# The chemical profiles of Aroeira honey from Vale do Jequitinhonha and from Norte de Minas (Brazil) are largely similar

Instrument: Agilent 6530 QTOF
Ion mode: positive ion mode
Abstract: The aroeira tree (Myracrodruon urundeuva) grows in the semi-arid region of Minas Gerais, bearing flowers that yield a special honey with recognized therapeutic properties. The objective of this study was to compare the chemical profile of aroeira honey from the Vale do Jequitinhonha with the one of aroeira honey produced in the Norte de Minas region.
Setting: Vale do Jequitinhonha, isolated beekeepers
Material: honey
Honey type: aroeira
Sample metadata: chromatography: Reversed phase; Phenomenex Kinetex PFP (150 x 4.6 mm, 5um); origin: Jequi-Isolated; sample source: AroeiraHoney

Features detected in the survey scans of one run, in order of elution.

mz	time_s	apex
291.136	460	1.2e3
166.962	460	1.1e3
265.027	460	1.1e3
133.066	460	1.0e3
111.045	460	9.1e2
312.145	461	1.9e3
153.139	461	3.0e3
334.126	461	1.7e3
160.112	461	1.1e3
207.034	461	1.0e3
208.100	461	9.5e2
245.082	461	9.4e2
247.143	462	9.4e2
255.271	462	8.7e2
165.103	462	2.7e3
128.952	462	2.3e3
130.067	462	1.5e3
122.053	462	1.4e3
263.136	462	8.9e2
223.067	462	8.3e2
342.146	463	2.4e3
147.091	463	1.1e3
273.186	463	1.1e3
393.295	463	9.5e2
201.122	463	9.1e2
294.135	463	2.5e3
264.124	463	2.0e3
135.044	463	1.1e3
208.097	463	9.6e2
135.080	463	9.2e2
179.071	464	2.6e3
120.954	464	1.8e3
121.085	464	1.1e3
266.136	464	9.3e2
162.092	464	8.5e2
367.099	464	2.1e3
186.149	465	2.1e3
219.077	465	1.1e3
132.102	465	9.3e2
175.086	465	9.0e2
529.154	466	2.5e3
290.161	466	1.6e3
162.057	466	1.6e3
309.100	466	1.3e3
266.140	466	1.2e3
285.089	466	1.4e3
166.959	466	1.2e3
123.118	466	1.1e3
341.263	466	8.3e2
146.060	467	2.0e3
149.061	467	1.7e3
277.097	467	1.2e3
391.286	467	1.1e3
334.120	467	8.9e2
165.055	467	8.6e2
393.299	468	1.3e3
277.101	468	9.4e2
383.146	468	9.2e2
122.968	469	1.3e3
108.080	469	1.0e3
186.147	469	1.7e3
264.123	470	1.6e3
265.024	470	1.2e3
253.108	470	1.2e3
194.119	470	1.1e3
310.126	470	8.3e2
275.111	471	2.2e3
141.957	471	1.3e3
154.976	471	1.1e3
363.117	471	9.2e2
289.092	471	8.9e2
193.932	471	1.2e3
313.121	472	1.1e3
150.113	472	9.3e2
138.964	472	1.4e3
133.928	473	2.1e3
126.950	473	1.2e3
108.083	473	1.0e3
347.085	473	8.4e2
319.130	474	1.8e3
105.034	474	1.1e3
192.101	474	9.6e2
151.116	474	9.0e2
140.956	475	1.3e3
303.149	475	1.1e3
121.086	475	1.1e3
132.102	475	1.0e3
124.964	475	9.1e2
146.097	475	9.4e2
223.101	476	8.4e2
327.135	476	2.2e3
351.081	476	1.6e3
479.166	476	1.4e3
146.060	476	1.3e3
114.068	476	1.1e3
193.932	476	1.1e3
135.046	476	1.1e3
104.009	476	9.4e2
245.079	476	9.4e2
273.189	476	8.3e2
289.091	477	1.5e3
162.112	477	8.4e2
231.121	477	2.9e3
107.050	477	2.1e3
371.168	477	9.5e2
245.096	477	9.2e2
243.115	477	8.8e2
103.055	478	3.0e3
108.057	478	2.3e3
218.080	478	1.8e3
234.045	478	1.8e3
365.109	478	1.4e3
349.143	478	1.1e3
117.060	478	1.1e3
120.056	478	2.2e3
367.150	478	1.4e3
255.269	478	1.2e3
363.117	478	9.6e2
337.141	479	2.4e3
360.108	479	1.4e3
119.048	479	1.2e3
280.051	479	1.1e3
233.136	479	1.0e3
296.154	479	1.0e3
310.129	479	1.5e3
152.983	479	9.6e2
344.123	479	8.2e2
323.160	480	1.6e3
254.095	480	1.7e3
330.191	480	1.4e3
170.997	480	1.3e3
314.162	481	1.2e3
311.140	481	1.1e3
261.043	481	9.8e2
165.056	481	8.6e2
273.186	481	1.2e3
334.107	482	1.3e3
127.074	482	1.2e3
111.045	482	9.2e2
102.944	482	8.7e2
235.171	482	8.5e2
309.098	482	1.7e3
289.088	482	1.4e3
127.040	482	1.3e3
228.106	482	9.4e2
529.203	483	2.2e3
258.074	483	1.1e3
122.055	484	1.3e3
238.108	484	1.8e3
258.079	484	1.2e3
414.271	484	8.9e2
105.036	485	1.0e3
279.162	486	1.6e3
178.087	486	1.4e3
243.941	486	1.0e3
347.084	486	8.8e2
227.125	486	1.4e3
126.968	486	1.3e3
365.111	486	8.4e2
246.100	486	8.3e2
126.949	487	1.1e3
303.147	487	1.1e3
170.995	487	1.1e3
138.066	487	9.2e2
241.944	487	2.3e3
223.061	487	1.1e3
104.051	487	9.0e2
234.148	488	1.4e3
201.121	488	1.1e3
331.130	488	2.2e3
393.298	488	1.4e3
234.151	488	1.1e3
104.107	488	9.2e2
334.110	489	1.3e3
150.128	489	9.0e2
266.140	489	1.8e3
257.095	489	1.6e3
186.148	489	1.3e3
152.982	489	1.0e3
109.028	489	1.0e3
327.135	490	1.0e3
356.137	490	1.5e3
382.148	490	1.5e3
144.101	490	1.2e3
201.104	491	1.4e3
120.954	491	1.7e3
265.024	491	1.1e3
133.065	491	9.1e2
122.968	492	1.4e3
279.159	492	1.4e3
565.272	492	1.2e3
303.144	492	9.9e2
137.963	493	1.3e3
451.173	493	1.3e3
162.114	493	1.1e3
365.104	493	1.0e3
138.967	493	9.5e2
121.030	493	2.8e3
371.168	493	2.1e3
110.071	493	1.7e3
279.133	493	1.3e3
183.098	493	1.1e3
148.077	493	9.8e2
279.162	494	1.5e3
152.904	494	1.5e3
129.103	494	1.5e3
207.031	494	9.4e2
309.125	495	9.1e2
154.977	495	8.9e2
225.110	495	1.9e3
446.799	495	8.8e2
138.963	495	8.6e2
188.071	496	2.3e3
121.101	496	9.3e2
229.098	496	3.0e3
389.133	496	2.7e3
297.240	496	1.9e3
303.142	496	1.9e3
331.129	496	1.8e3
276.124	496	1.4e3
136.078	496	1.3e3
165.066	496	1.3e3
261.045	496	1.1e3
134.941	496	1.0e3
321.144	497	1.7e3
259.079	497	1.1e3
211.085	497	1.0e3
144.081	497	3.0e3
146.060	497	2.7e3
124.040	497	1.0e3
204.103	497	8.3e2
149.059	498	1.8e3
135.044	498	1.6e3
441.802	498	1.4e3
290.112	498	1.4e3
205.096	498	1.1e3
132.082	498	9.5e2
152.981	498	9.1e2
201.124	498	1.0e3
289.091	498	9.9e2
207.112	498	9.4e2
231.122	498	8.5e2
355.185	499	1.7e3
216.980	499	1.3e3
140.956	499	1.2e3
443.804	499	1.1e3
109.101	499	1.0e3
273.187	499	9.7e2
118.065	499	8.2e2
410.135	500	1.7e3
153.136	500	1.3e3
111.092	500	8.6e2
347.118	500	8.5e2
208.109	500	1.2e3
162.110	500	9.8e2
216.983	500	9.4e2
123.100	501	1.5e3
133.065	501	1.2e3
193.930	501	1.2e3
109.075	501	9.1e2
171.095	501	8.5e2
233.136	501	1.4e3
185.109	501	1.2e3
207.034	501	1.0e3
245.095	502	1.7e3
217.106	502	1.3e3
166.959	502	1.1e3
111.043	502	1.0e3
138.967	502	1.0e3
345.145	502	2.4e3
104.051	502	1.0e3
234.148	502	9.4e2
391.283	502	8.3e2
304.132	503	1.5e3
116.932	503	1.4e3
267.121	503	1.2e3
156.080	503	9.6e2
153.139	504	1.5e3
137.964	504	1.2e3
273.183	504	1.1e3
231.123	504	1.1e3
943.997	504	8.7e2
321.126	504	2.2e3
111.010	504	1.1e3
158.154	504	1.0e3
382.145	505	1.6e3
199.088	505	8.4e2
283.176	505	2.0e3
355.190	505	1.7e3
303.146	505	1.1e3
357.099	505	1.0e3
175.919	505	9.5e2
391.291	505	9.3e2
355.186	506	1.7e3
279.155	506	1.2e3
144.103	506	1.2e3
166.962	506	9.6e2
122.057	506	9.6e2
138.965	507	1.5e3
111.044	507	1.3e3
105.071	507	1.2e3
347.122	507	1.2e3
233.135	507	1.1e3
137.966	507	9.6e2
275.115	507	9.4e2
245.077	507	9.2e2
499.144	507	2.2e3
201.124	507	1.3e3
318.118	507	9.9e2
241.945	508	2.2e3
225.110	508	1.3e3
382.151	508	1.2e3
207.033	508	1.2e3
126.966	508	1.1e3
161.062	508	1.0e3
217.103	509	1.3e3
234.147	509	1.2e3
136.111	509	1.0e3
152.982	510	1.5e3
353.304	510	9.0e2
137.060	510	1.1e3
127.039	510	9.7e2
223.065	510	8.7e2
389.178	511	2.4e3
150.113	511	1.6e3
446.796	511	1.2e3
149.061	511	1.7e3
229.100	511	9.7e2
287.112	511	9.6e2
241.096	511	8.3e2
325.120	512	1.2e3
154.975	512	9.9e2
171.058	512	1.3e3
231.119	512	9.6e2
245.101	513	1.5e3
265.025	513	1.3e3
441.805	513	1.2e3
186.150	513	1.2e3
128.052	513	1.0e3
363.117	513	9.4e2
169.076	513	1.5e3
324.146	513	1.2e3
311.140	513	9.3e2
124.040	513	9.2e2
122.967	514	1.0e3
119.088	514	8.7e2
349.099	514	1.5e3
479.167	514	1.1e3
162.111	514	8.6e2
157.003	514	8.5e2
275.049	515	2.4e3
217.107	515	1.5e3
161.106	515	1.4e3
333.146	515	9.8e2
255.268	515	8.9e2
259.118	515	8.6e2
160.112	515	1.1e3
227.080	516	2.4e3
399.130	516	1.2e3
216.980	516	9.7e2
103.055	516	9.6e2
341.021	516	8.9e2
309.126	516	8.3e2
131.071	516	1.8e3
373.184	516	1.5e3
297.030	517	1.1e3
189.122	517	1.1e3
114.064	517	1.0e3
109.029	517	8.2e2
166.962	517	1.5e3
120.907	517	9.6e2
349.103	517	9.4e2
335.167	517	9.2e2
244.097	518	1.3e3
234.149	518	1.3e3
152.980	518	8.3e2
353.122	518	1.6e3
136.113	518	1.1e3
303.144	518	1.1e3
265.024	518	1.0e3
323.196	518	9.2e2
229.068	519	1.1e3
194.117	519	1.1e3
235.170	519	1.0e3
140.957	519	8.7e2
279.160	520	1.3e3
280.146	520	1.2e3
389.178	520	2.7e3
287.106	520	1.3e3
137.965	520	8.7e2
405.166	520	8.2e2
311.133	521	8.9e2
126.948	521	8.5e2
245.097	522	1.4e3
144.102	522	1.1e3
441.800	522	1.1e3
304.128	522	9.6e2
273.184	522	9.4e2
104.108	522	8.9e2
105.034	522	1.5e3
